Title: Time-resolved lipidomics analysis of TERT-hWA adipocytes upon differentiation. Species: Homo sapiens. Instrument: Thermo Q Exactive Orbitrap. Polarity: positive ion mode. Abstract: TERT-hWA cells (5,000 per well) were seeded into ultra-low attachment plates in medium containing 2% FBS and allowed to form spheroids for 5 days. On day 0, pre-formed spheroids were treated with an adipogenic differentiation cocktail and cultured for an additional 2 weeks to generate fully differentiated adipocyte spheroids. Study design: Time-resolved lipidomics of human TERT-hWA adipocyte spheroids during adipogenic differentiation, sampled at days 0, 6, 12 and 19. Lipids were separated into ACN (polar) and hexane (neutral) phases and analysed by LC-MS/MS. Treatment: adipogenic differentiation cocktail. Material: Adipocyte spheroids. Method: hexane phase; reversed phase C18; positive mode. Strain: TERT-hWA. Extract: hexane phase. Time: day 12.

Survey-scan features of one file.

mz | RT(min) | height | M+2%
285.1693 | 27.10 | 4.2e4 | -
536.1663 | 27.15 | 4.2e5 | -
459.3029 | 27.15 | 2.4e5 | -
351.9123 | 27.15 | 2.0e5 | -
648.4632 | 27.15 | 1.9e5 | -
686.2024 | 27.15 | 1.9e5 | -
319.2247 | 27.15 | 1.5e5 | -
411.1726 | 27.15 | 1.3e5 | -
531.4782 | 27.15 | 1.2e5 | -
265.1801 | 27.15 | 1.1e5 | -
336.5681 | 27.15 | 9.7e4 | -
263.9355 | 27.15 | 9.5e4 | -
419.3523 | 27.15 | 7.0e4 | -
391.2583 | 27.15 | 5.1e4 | -
531.4083 | 27.15 | 4.8e4 | -
818.7246 | 27.15 | 4.4e4 | -
251.0470 | 27.19 | 3.1e5 | -
297.2426 | 27.19 | 3.0e5 | -
380.3374 | 27.19 | 2.9e5 | -
273.1849 | 27.19 | 2.5e5 | -
255.1594 | 27.19 | 2.3e5 | -
269.2478 | 27.19 | 1.6e5 | -
256.8508 | 27.19 | 1.4e5 | -
356.2794 | 27.19 | 1.4e5 | -
257.1906 | 27.19 | 1.3e5 | -
538.1647 | 27.19 | 1.3e5 | -
754.3385 | 27.19 | 1.0e5 | -
332.9994 | 27.19 | 8.2e4 | -
326.2689 | 27.19 | 8.2e4 | -
405.8494 | 27.19 | 7.0e4 | -
362.2271 | 27.19 | 6.9e4 | -
567.5743 | 27.19 | 6.1e4 | -
363.3110 | 27.19 | 5.8e4 | -
810.7537 | 27.19 | 5.5e4 | -
341.3054 | 27.19 | 5.5e4 | -
339.2893 | 27.19 | 4.7e4 | -
545.3399 | 27.24 | 4.4e5 | -
445.6367 | 27.24 | 1.9e5 | -
372.3197 | 27.24 | 1.7e5 | -
253.1800 | 27.24 | 1.6e5 | -
665.4614 | 27.24 | 9.5e4 | -
263.0818 | 27.24 | 9.3e4 | -
299.2583 | 27.24 | 9.0e4 | -
303.2897 | 27.24 | 7.0e4 | -
317.3054 | 27.24 | 6.6e4 | -
274.2015 | 27.24 | 6.2e4 | -
400.8847 | 27.24 | 5.8e4 | -
320.2435 | 27.24 | 5.4e4 | -
328.0118 | 27.28 | 2.2e5 | -
251.2005 | 27.28 | 1.5e5 | -
352.2480 | 27.28 | 1.4e5 | -
269.1745 | 27.28 | 9.6e4 | -
277.1418 | 27.28 | 8.4e4 | -
332.8402 | 27.28 | 7.1e4 | -
276.2174 | 27.28 | 6.5e4 | -
311.2947 | 27.28 | 6.2e4 | -
378.8305 | 27.28 | 6.1e4 | -
325.2925 | 27.28 | 5.7e4 | -
274.1716 | 27.28 | 5.3e4 | -
272.2224 | 27.28 | 5.1e4 | -
538.1453 | 27.28 | 5.0e4 | -
282.2795 | 27.28 | 4.4e4 | -
262.9129 | 27.32 | 2.4e5 | -
537.1670 | 27.32 | 2.0e5 | -
500.2438 | 27.32 | 8.4e4 | -
368.2921 | 27.32 | 7.6e4 | -
666.6880 | 27.32 | 6.9e4 | -
288.1807 | 27.32 | 6.7e4 | -
283.1755 | 27.32 | 6.2e4 | -
309.1679 | 27.32 | 5.2e4 | -
539.5425 | 27.32 | 4.8e4 | -
315.2533 | 27.37 | 1.2e5 | -
504.3484 | 27.37 | 9.4e4 | -
264.9101 | 27.37 | 8.0e4 | -
594.6025 | 27.37 | 7.9e4 | -
366.2529 | 27.37 | 7.7e4 | -
311.2203 | 27.37 | 6.0e4 | -
277.1782 | 27.37 | 5.4e4 | -
290.1602 | 27.37 | 5.3e4 | -
330.0088 | 27.41 | 2.1e5 | -
272.1859 | 27.41 | 1.7e5 | -
320.8716 | 27.41 | 1.4e5 | -
625.2378 | 27.41 | 1.3e5 | -
295.2269 | 27.41 | 1.1e5 | -
357.1471 | 27.41 | 8.2e4 | -
326.3420 | 27.41 | 6.4e4 | -
464.2928 | 27.41 | 6.3e4 | -
541.4511 | 27.41 | 6.3e4 | -
529.4622 | 27.41 | 5.5e4 | -
330.2640 | 27.41 | 5.3e4 | -
252.0508 | 27.41 | 5.2e4 | -
483.8657 | 27.41 | 5.2e4 | -
293.8689 | 27.41 | 4.2e4 | -
288.9556 | 27.46 | 3.8e5 | -
267.1957 | 27.46 | 3.0e5 | -
646.4602 | 27.46 | 8.9e4 | -
389.3464 | 27.46 | 7.9e4 | -
548.8766 | 27.46 | 6.5e4 | -
381.3412 | 27.46 | 6.3e4 | -
279.1945 | 27.46 | 5.3e4 | -
601.4717 | 27.46 | 5.2e4 | -
434.3357 | 27.46 | 5.0e4 | -
252.9975 | 27.50 | 1.2e5 | -
441.7885 | 27.50 | 1.0e5 | -
638.6569 | 27.50 | 9.1e4 | -
283.8401 | 27.50 | 7.8e4 | -
323.1470 | 27.50 | 6.2e4 | -
391.3112 | 27.50 | 4.4e4 | -
371.1016 | 27.50 | 3.9e4 | -
516.4270 | 27.55 | 1.1e5 | -
478.1789 | 27.55 | 8.6e4 | -
476.4189 | 27.55 | 8.3e4 | -
513.4197 | 27.55 | 8.1e4 | -
488.3955 | 27.55 | 7.0e4 | -
446.3054 | 27.55 | 6.4e4 | -
298.2460 | 27.55 | 6.2e4 | -
544.4582 | 27.55 | 6.0e4 | -
295.2632 | 27.55 | 5.5e4 | -
363.1720 | 27.59 | 1.4e5 | -
380.2799 | 27.59 | 1.4e5 | -
334.4791 | 27.59 | 8.0e4 | -
444.8779 | 27.59 | 5.0e4 | -
432.2815 | 27.59 | 5.0e4 | -
257.2114 | 27.59 | 5.0e4 | -
478.3900 | 27.63 | 2.7e5 | -
390.8562 | 27.63 | 6.1e4 | -
701.2558 | 27.63 | 5.5e4 | -
343.1313 | 27.63 | 4.2e4 | -
557.4460 | 27.68 | 7.2e4 | -
254.8240 | 27.68 | 4.7e4 | -
328.0817 | 27.72 | 2.0e5 | -
279.2321 | 27.72 | 1.5e5 | -
548.3758 | 27.72 | 8.4e4 | -
341.1576 | 27.72 | 7.3e4 | -
278.1317 | 27.72 | 7.0e4 | -
321.2058 | 27.72 | 6.4e4 | -
527.8667 | 27.72 | 4.7e4 | -
392.7959 | 27.72 | 4.2e4 | -
378.2128 | 27.77 | 6.6e4 | -
304.1758 | 27.77 | 6.2e4 | -
384.3473 | 27.77 | 6.0e4 | -
614.4843 | 27.81 | 1.9e5 | -
765.5784 | 27.81 | 1.6e5 | -
281.1652 | 27.81 | 1.2e5 | -
479.3936 | 27.81 | 9.8e4 | -
336.2021 | 27.81 | 7.1e4 | -
330.3006 | 27.81 | 6.4e4 | -
290.2845 | 27.81 | 6.4e4 | -
352.2340 | 27.81 | 6.0e4 | -
504.8503 | 27.81 | 5.9e4 | -
485.3597 | 27.81 | 5.9e4 | -
291.1943 | 27.81 | 5.4e4 | -
277.2162 | 27.81 | 4.7e4 | -
546.3435 | 27.85 | 1.6e5 | -
336.9026 | 27.85 | 5.2e4 | -
278.2694 | 27.85 | 5.2e4 | -
386.9190 | 27.90 | 8.3e4 | -
379.2528 | 27.90 | 6.0e4 | -
320.2072 | 27.90 | 5.3e4 | -
328.2486 | 27.90 | 4.9e4 | -
305.1722 | 27.90 | 4.5e4 | -
281.2476 | 27.94 | 1.2e5 | -
359.8592 | 27.94 | 8.3e4 | -
422.2903 | 27.94 | 5.8e4 | -
472.4369 | 27.94 | 4.4e4 | -
289.9318 | 27.99 | 1.6e5 | -
302.1965 | 27.99 | 1.6e5 | -
261.2428 | 27.99 | 1.0e5 | -
363.2311 | 27.99 | 6.8e4 | -
380.8274 | 27.99 | 5.7e4 | -
761.2216 | 27.99 | 4.6e4 | -
331.2027 | 28.07 | 2.8e5 | -
300.2021 | 28.07 | 1.4e5 | -
321.2407 | 28.07 | 7.4e4 | -
286.2017 | 28.07 | 6.3e4 | -
553.1987 | 28.07 | 4.9e4 | -
371.8852 | 28.07 | 4.6e4 | -
281.8429 | 28.12 | 8.5e4 | -
766.5821 | 28.12 | 5.3e4 | -
463.1315 | 28.12 | 5.1e4 | -
444.4053 | 28.12 | 4.4e4 | -
526.4321 | 28.16 | 3.4e5 | -
256.8210 | 28.16 | 5.8e4 | -
374.3268 | 28.16 | 5.8e4 | -
353.2668 | 28.16 | 4.2e4 | -
365.9193 | 28.21 | 1.3e5 | -
256.2637 | 28.21 | 1.3e5 | -
347.8905 | 28.21 | 1.2e5 | -
285.9649 | 28.21 | 9.3e4 | -
268.1757 | 28.21 | 6.9e4 | -
363.3110 | 28.21 | 4.9e4 | -
264.2537 | 28.25 | 1.8e5 | -
265.2165 | 28.25 | 1.4e5 | -
388.8594 | 28.25 | 9.2e4 | -
585.4498 | 28.25 | 5.8e4 | -
284.2223 | 28.25 | 5.6e4 | -
279.1943 | 28.25 | 4.8e4 | -
363.2527 | 28.30 | 1.4e5 | -
322.8686 | 28.30 | 9.0e4 | -
370.1289 | 28.34 | 1.3e5 | -
